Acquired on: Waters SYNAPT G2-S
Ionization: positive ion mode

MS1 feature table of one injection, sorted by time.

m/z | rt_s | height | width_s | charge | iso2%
495.254 | 689 | 2.9e2 | 5 | - | -
193.153 | 689 | 2.7e2 | 6 | - | -
350.255 | 689 | 2.5e2 | 18 | - | -
149.125 | 689 | 2.1e2 | 9 | - | -
279.228 | 689 | 2.1e2 | 10 | - | -
143.974 | 689 | 1.9e2 | 15 | - | -
337.205 | 689 | 1.3e2 | 6 | - | -
179.137 | 689 | 1.2e2 | 14 | - | -
211.164 | 690 | 4.0e2 | 11 | - | -
457.294 | 690 | 3.4e2 | 5 | - | -
329.208 | 690 | 2.1e2 | 15 | - | -
158.091 | 690 | 1.7e2 | 9 | - | -
265.175 | 690 | 1.5e2 | 10 | - | -
365.207 | 691 | 2.8e2 | 28 | - | -
577.144 | 691 | 2.3e2 | 6 | - | -
261.180 | 691 | 1.6e2 | 7 | - | -
172.127 | 691 | 1.5e2 | 15 | - | -
277.215 | 692 | 2.5e2 | 8 | - | -
381.254 | 692 | 1.9e2 | 9 | - | -
215.138 | 692 | 1.6e2 | 20 | - | -
97.093 | 692 | 1.1e2 | 6 | - | -
165.985 | 693 | 3.2e2 | 16 | - | -
307.190 | 693 | 2.7e2 | 4 | - | -
161.076 | 693 | 2.0e2 | 10 | - | -
223.110 | 693 | 1.9e2 | 8 | - | -
373.189 | 694 | 3.2e2 | 16 | - | -
323.183 | 694 | 3.2e2 | 2 | - | -
395.203 | 694 | 3.1e2 | 9 | - | -
286.096 | 694 | 3.0e2 | 18 | - | -
785.308 | 694 | 2.2e2 | 22 | - | -
359.170 | 694 | 1.7e2 | 17 | - | -
163.141 | 694 | 1.6e2 | 17 | - | -
105.946 | 694 | 3.3e2 | 16 | - | -
841.322 | 694 | 2.6e2 | 35 | - | -
476.173 | 694 | 2.2e2 | 13 | - | -
507.229 | 694 | 2.1e2 | 29 | - | -
152.074 | 694 | 1.8e2 | 8 | - | -
167.123 | 694 | 1.5e2 | 14 | - | -
137.088 | 694 | 1.2e2 | 7 | - | -
194.112 | 695 | 3.8e2 | 17 | - | -
784.351 | 695 | 3.3e2 | 4 | - | -
662.292 | 695 | 3.1e2 | 13 | - | -
440.364 | 695 | 2.7e2 | 8 | - | -
783.342 | 695 | 2.7e2 | 8 | - | -
236.163 | 695 | 2.5e2 | 9 | - | -
353.209 | 695 | 2.0e2 | 11 | - | -
245.876 | 695 | 1.9e2 | 21 | - | -
377.173 | 695 | 1.1e2 | 7 | - | -
209.093 | 698 | 3.7e2 | 11 | - | -
402.360 | 698 | 3.3e2 | 15 | - | -
181.116 | 698 | 3.2e2 | 12 | - | -
195.170 | 698 | 2.8e2 | 21 | - | -
357.240 | 698 | 2.3e2 | 19 | - | -
315.177 | 698 | 2.3e2 | 11 | - | -
139.091 | 698 | 1.6e2 | 9 | - | -
113.100 | 698 | 1.4e2 | 8 | - | -
231.116 | 698 | 1.2e2 | 7 | - | -
87.996 | 698 | 3.8e2 | 24 | - | -
150.095 | 698 | 3.4e2 | 25 | - | -
90.499 | 698 | 3.4e2 | 14 | - | -
605.366 | 698 | 3.3e2 | 22 | - | -
337.101 | 698 | 2.6e2 | 12 | - | -
97.069 | 698 | 2.4e2 | 13 | - | -
175.090 | 698 | 2.3e2 | 17 | - | -
207.110 | 698 | 2.2e2 | 10 | - | -
139.105 | 698 | 2.2e2 | 7 | - | -
164.112 | 698 | 1.5e2 | 8 | - | -
449.267 | 699 | 3.4e2 | 13 | - | -
253.213 | 699 | 3.2e2 | 15 | - | -
413.222 | 699 | 2.4e2 | 8 | - | -
125.075 | 699 | 2.1e2 | 11 | - | -
159.111 | 701 | 4.0e2 | 8 | - | -
372.191 | 701 | 3.3e2 | 19 | - | -
284.236 | 701 | 3.0e2 | 15 | - | -
195.025 | 701 | 2.7e2 | 19 | - | -
133.094 | 701 | 2.7e2 | 51 | - | -
175.142 | 701 | 2.3e2 | 13 | - | -
337.236 | 701 | 1.8e2 | 20 | - | -
609.396 | 703 | 3.9e2 | 9 | - | -
311.196 | 703 | 3.8e2 | 12 | - | -
313.161 | 703 | 3.6e2 | 6 | - | -
207.170 | 703 | 3.5e2 | 11 | - | -
281.098 | 703 | 2.7e2 | 12 | - | -
338.342 | 703 | 2.6e2 | 20 | - | -
111.961 | 703 | 2.4e2 | 13 | - | -
147.111 | 703 | 2.0e2 | 25 | - | -
163.053 | 703 | 1.8e2 | 18 | - | -
111.071 | 703 | 1.5e2 | 14 | - | -
587.381 | 705 | 4.2e2 | 13 | - | -
117.062 | 705 | 3.8e2 | 16 | - | -
512.828 | 705 | 3.6e2 | 13 | - | -
145.094 | 705 | 3.0e2 | 8 | - | -
265.178 | 705 | 2.9e2 | 7 | - | -
251.088 | 705 | 2.8e2 | 23 | - | -
289.215 | 705 | 2.5e2 | 13 | - | -
237.073 | 705 | 2.3e2 | 23 | - | -
179.124 | 705 | 2.2e2 | 8 | - | -
132.048 | 705 | 2.1e2 | 21 | - | -
127.973 | 705 | 1.7e2 | 12 | - | -
114.083 | 705 | 1.5e2 | 13 | - | -
